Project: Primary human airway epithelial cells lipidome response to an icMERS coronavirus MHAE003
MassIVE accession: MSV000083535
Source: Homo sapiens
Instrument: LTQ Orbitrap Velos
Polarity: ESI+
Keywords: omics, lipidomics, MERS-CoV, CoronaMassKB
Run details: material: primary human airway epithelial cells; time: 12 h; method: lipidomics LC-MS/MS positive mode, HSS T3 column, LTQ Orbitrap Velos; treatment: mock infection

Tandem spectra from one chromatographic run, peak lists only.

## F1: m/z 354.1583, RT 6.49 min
103.087; 50
164.113; 102
179.171; 43
241.303; 50
256.291; 52
280.227; 89
296.302; 112
309.348; 124
318.368; 83
322.363; 45
335.370; 89
336.350; 999
337.266; 94

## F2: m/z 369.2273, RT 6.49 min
137.079; 95
138.176; 63
179.176; 121
183.148; 65
193.224; 50
195.197; 77
197.174; 98
235.254; 48
237.214; 149
239.267; 101
253.255; 99
256.276; 61
293.298; 115
295.246; 358
305.343; 63
309.275; 268
311.272; 214
313.291; 73
324.400; 42
327.283; 70
333.311; 127
337.368; 203
350.416; 83
351.340; 999
352.350; 297

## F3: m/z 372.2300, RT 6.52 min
269.326; 42
270.229; 56
288.264; 999
289.328; 88
309.267; 258
326.331; 78
327.255; 606
354.266; 780
355.275; 612
356.133; 52

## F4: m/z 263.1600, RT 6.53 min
113.115; 57
123.151; 64
132.161; 68
140.185; 50
141.180; 67
149.128; 233
170.117; 435
189.205; 62
203.252; 98
205.240; 160
207.213; 57
217.237; 98
221.217; 50
227.190; 69
235.217; 82
245.226; 999
246.175; 108

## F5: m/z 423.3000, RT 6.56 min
292.202; 108
360.228; 152
378.238; 999

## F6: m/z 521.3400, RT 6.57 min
123.124; 143
137.126; 53
139.184; 46
157.130; 81
181.140; 283
215.165; 672
216.089; 41
273.261; 74
313.355; 52
393.383; 64
409.462; 208
427.354; 267
443.979; 53
445.407; 999
447.489; 46
458.515; 137
461.382; 112
462.305; 43
463.426; 845
464.063; 42
476.453; 107
487.493; 53
489.418; 211
491.528; 100
503.490; 642
504.553; 111

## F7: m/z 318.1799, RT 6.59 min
95.131; 46
97.073; 69
111.131; 72
113.112; 167
127.169; 98
141.139; 59
167.150; 66
169.188; 133
171.136; 999
195.222; 41
203.250; 42
209.946; 52
219.264; 55
234.041; 81
237.269; 483
241.267; 45
243.290; 125
255.257; 210
256.282; 50
262.287; 57
271.221; 55
272.273; 107
273.229; 202
282.303; 56
283.293; 103
286.320; 136
290.291; 45
299.314; 189
300.276; 656
301.348; 578
304.307; 70

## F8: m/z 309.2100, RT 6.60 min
181.161; 65
183.210; 64
193.138; 60
195.203; 48
208.241; 45
225.248; 109
231.277; 47
235.266; 56
239.282; 47
249.255; 101
251.288; 245
253.233; 63
263.308; 119
267.319; 58
273.249; 140
277.291; 45
291.297; 999
292.268; 85

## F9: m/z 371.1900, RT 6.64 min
326.163; 999
354.158; 122

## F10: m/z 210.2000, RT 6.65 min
138.150; 999
138.879; 51
153.194; 173

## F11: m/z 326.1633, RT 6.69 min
127.134; 43
140.168; 107
170.196; 41
180.230; 54
184.097; 46
213.224; 66
224.208; 63
243.174; 999
245.103; 55
250.205; 46
252.281; 138
253.227; 41
266.328; 84
267.294; 56
268.321; 94
269.203; 48
270.191; 183
280.320; 116
281.305; 556
282.190; 83
290.309; 84
294.243; 159
298.361; 193
307.342; 163
308.274; 900
309.220; 393
311.331; 119

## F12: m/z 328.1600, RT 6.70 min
156.182; 44
245.241; 112
265.314; 64
268.314; 41
283.350; 999
284.127; 89
293.366; 50
311.320; 199

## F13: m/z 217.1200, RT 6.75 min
133.052; 85
149.156; 655
149.968; 53
155.131; 86
159.199; 335
161.171; 344
173.221; 150
175.191; 532
176.125; 59
189.221; 999

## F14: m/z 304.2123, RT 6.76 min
139.044; 73
167.216; 53
169.077; 64
182.123; 45
206.222; 45
211.192; 255
217.253; 47
237.276; 365
241.101; 46
247.907; 118
260.283; 120
269.281; 307
286.301; 999
287.287; 598
287.934; 151

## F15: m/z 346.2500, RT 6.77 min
111.086; 44
216.247; 48
262.278; 82
263.314; 74
283.258; 243
295.307; 85
300.374; 82
301.350; 234
310.355; 56
314.388; 58
318.335; 49
328.384; 673
329.285; 999

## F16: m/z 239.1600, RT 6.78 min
99.132; 157
109.147; 269
115.121; 419
124.135; 208
125.153; 209
126.130; 999
127.120; 621
129.116; 97
137.179; 245
143.148; 65
151.169; 169
163.114; 743
164.161; 219
165.153; 449
175.226; 229
181.111; 785
198.185; 70
204.222; 70
207.261; 418
208.082; 75
208.908; 68
211.247; 170
222.263; 811

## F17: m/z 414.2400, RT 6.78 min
209.213; 42
211.170; 66
229.169; 92
255.196; 41
295.325; 45
310.364; 58
311.382; 46
312.294; 105
313.278; 161
326.297; 46
327.346; 53
351.346; 244
353.324; 54
354.295; 57
355.354; 41
368.337; 299
369.316; 329
378.356; 43
379.391; 85
382.436; 59
395.397; 144
396.419; 360
397.351; 999
398.163; 47

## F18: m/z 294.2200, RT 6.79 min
90.089; 109
98.901; 110
122.105; 177
123.080; 359
124.084; 152
131.906; 107
136.075; 124
137.084; 171
162.127; 241
164.107; 212
166.130; 135
193.096; 271
206.152; 179
209.128; 512
210.132; 999
211.135; 147
258.186; 210
276.197; 587
277.206; 103
277.217; 102

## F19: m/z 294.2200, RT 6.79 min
123.839; 64
193.135; 75
208.209; 48
211.031; 42
220.206; 46
223.225; 44
236.207; 182
238.272; 78
240.251; 96
251.276; 64
258.249; 209
259.281; 43
276.321; 999
277.264; 217

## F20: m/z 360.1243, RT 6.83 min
91.054; 5
259.144; 7
276.066; 115
276.170; 35
277.050; 97
277.155; 29
286.051; 22
286.155; 19
318.218; 28
324.148; 6
342.114; 11
342.218; 111
360.124; 999

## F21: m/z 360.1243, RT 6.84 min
197.244; 40
276.320; 101
277.237; 296
297.360; 110
315.365; 107
342.409; 999
343.318; 185

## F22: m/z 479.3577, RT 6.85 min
392.378; 94
416.390; 87
421.412; 80
433.316; 52
434.411; 147
444.442; 86
462.468; 999

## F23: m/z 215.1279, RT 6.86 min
95.096; 45
155.091; 311
159.119; 121
173.162; 162
179.188; 72
187.144; 468
197.231; 999

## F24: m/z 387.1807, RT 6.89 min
97.069; 50
105.119; 999
119.066; 79
127.025; 158
145.058; 55
233.171; 85
263.151; 215
265.230; 117
281.207; 711
341.268; 45
342.307; 75
369.365; 121
370.352; 70

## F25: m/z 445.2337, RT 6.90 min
253.303; 51
255.274; 71
295.319; 57
329.335; 111
341.343; 42
371.457; 48
376.460; 258
377.440; 184
381.416; 59
382.406; 67
385.373; 77
387.456; 69
400.449; 74
413.442; 78
426.459; 91
427.427; 203
429.193; 999

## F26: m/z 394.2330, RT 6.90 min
308.287; 117
318.245; 999
318.892; 69
323.311; 52
331.337; 50
348.319; 205
349.321; 157
376.331; 216

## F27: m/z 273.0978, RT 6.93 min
199.238; 48
203.089; 146
213.124; 999
215.185; 97
227.197; 81
229.240; 49
231.249; 88
237.268; 59
245.225; 73
255.252; 522
256.258; 44

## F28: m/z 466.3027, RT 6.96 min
353.354; 78
387.315; 46
403.367; 155
405.425; 44
407.424; 91
408.369; 999
409.433; 47
419.408; 668
420.384; 297
421.372; 400
430.366; 67
447.491; 144
448.485; 494
449.449; 218

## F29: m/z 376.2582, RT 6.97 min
99.099; 45
127.153; 45
205.042; 48
278.177; 48
291.314; 46
292.232; 114
293.350; 163
294.795; 93
313.267; 596
314.059; 56
317.388; 59
318.390; 90
319.689; 43
331.348; 315
332.203; 54
340.296; 241
341.404; 137
358.388; 999
359.360; 519
361.425; 164

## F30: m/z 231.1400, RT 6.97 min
109.130; 336
135.130; 418
149.106; 262
173.139; 259
175.154; 999
187.194; 448
188.026; 44
189.190; 702
201.136; 83
203.143; 866
203.928; 134
213.234; 422
214.077; 45

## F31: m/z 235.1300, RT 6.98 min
113.098; 999
175.221; 69
189.211; 134

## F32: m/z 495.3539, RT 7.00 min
309.329; 42
372.369; 190
390.412; 52
407.400; 74
408.407; 999
409.413; 54
432.496; 50
435.400; 92
437.533; 106
439.476; 88
448.537; 76
449.504; 47
450.529; 83
459.417; 40
463.475; 97
477.565; 328
478.566; 46

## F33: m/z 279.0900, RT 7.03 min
141.145; 44
149.086; 56
151.155; 48
164.195; 82
165.147; 59
178.189; 61
193.138; 125
203.260; 48
205.145; 172
221.217; 251
233.205; 78
243.275; 176
247.266; 70
260.316; 82
261.250; 999
262.176; 55

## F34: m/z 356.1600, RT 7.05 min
156.103; 43
181.193; 42
183.188; 64
205.233; 109
211.267; 83
213.272; 51
223.246; 44
228.286; 83
253.303; 189
254.290; 144
255.183; 77
257.255; 49
258.295; 59
272.181; 57
273.249; 132
281.341; 56
282.301; 80
284.341; 41
293.321; 941
294.296; 44
296.291; 97
299.306; 68
300.331; 86
311.368; 802
321.401; 139
324.399; 69
337.381; 248
338.356; 999
339.351; 345

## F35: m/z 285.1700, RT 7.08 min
123.143; 86
141.162; 50
167.192; 124
170.131; 50
210.226; 145
225.154; 123
229.236; 158
239.278; 140
243.307; 101
253.279; 67
266.334; 207
267.323; 999
268.323; 286

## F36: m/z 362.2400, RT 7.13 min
99.129; 113
113.146; 75
123.120; 218
125.041; 41
141.186; 91
154.983; 47
157.174; 89
247.260; 396
248.286; 90
261.269; 58
277.262; 54
279.209; 392
280.308; 40
285.157; 40
288.331; 46
291.276; 230
292.279; 225
293.316; 64
299.336; 142
317.363; 98
320.395; 53
326.369; 71
327.324; 65
330.385; 109
343.403; 158
344.395; 999
345.332; 797

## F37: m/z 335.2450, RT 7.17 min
123.149; 67
179.232; 48
233.213; 257
237.292; 41
250.227; 99
251.181; 501
259.321; 48
263.314; 48
275.294; 89
277.309; 218
289.263; 76
293.229; 85
299.305; 149
303.289; 99
317.248; 999
318.381; 89

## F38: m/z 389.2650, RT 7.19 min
316.365; 45
327.301; 152
333.361; 87
334.392; 71
345.363; 55
360.396; 73
372.427; 999
373.356; 146

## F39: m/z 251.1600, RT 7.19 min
123.158; 356
129.090; 55
187.242; 84
195.228; 79
209.237; 96
215.227; 143
223.261; 43
233.292; 999
234.125; 88

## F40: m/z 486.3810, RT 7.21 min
210.242; 999
210.896; 102
387.364; 130
423.382; 58
428.390; 172
441.459; 40
468.466; 128
469.400; 58
